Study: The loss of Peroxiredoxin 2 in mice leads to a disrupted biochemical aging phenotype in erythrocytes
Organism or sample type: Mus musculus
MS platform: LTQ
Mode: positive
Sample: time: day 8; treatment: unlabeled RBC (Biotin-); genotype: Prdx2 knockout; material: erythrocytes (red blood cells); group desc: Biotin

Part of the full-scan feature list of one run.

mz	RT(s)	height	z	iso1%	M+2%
502.4	293	8.4e3	-	-	-
543.6	293	2.2e4	-	-	-
871.4	293	1.5e4	-	-	-
856.5	293	1.4e4	-	-	-
886.1	293	5.8e4	-	-	-
888.6	293	1.7e4	-	-	-
764.3	293	8.7e3	-	-	-
417.2	294	6.2e4	-	-	-
423.2	294	3.5e4	1	39	-
907.5	294	2.9e4	-	-	-
422.1	294	2.2e4	-	-	-
421.2	294	1.3e4	-	-	-
384.4	294	1.2e4	-	-	-
415.3	294	1.2e4	-	-	-
343.2	294	3.9e4	-	-	-
409.2	294	3.2e4	-	-	-
789.3	294	2.5e4	-	-	-
488.3	294	2.4e4	-	-	-
850.1	294	2.0e4	-	-	-
154.2	294	1.0e4	-	-	-
887.1	295	2.8e4	-	-	-
247.1	295	2.6e4	-	-	-
983.2	295	2.5e4	-	-	-
249.2	295	2.5e4	-	-	-
906.5	295	1.7e4	-	-	-
917.4	295	1.5e4	-	-	-
336.9	295	1.3e4	-	-	-
915.4	295	1.1e4	-	-	-
226.2	295	3.7e4	-	-	-
284.1	295	3.3e4	-	-	-
868.6	295	3.2e4	-	-	-
919.4	295	2.2e4	1	66	-
950.8	295	2.1e4	-	-	-
601.4	295	1.7e4	-	-	-
574.3	295	1.7e4	1	50	-
652.3	295	1.4e4	-	-	-
947.1	295	9.6e3	-	-	-
405.4	295	9.1e3	-	-	-
262.1	296	3.9e4	-	-	-
977.1	296	2.4e4	-	-	-
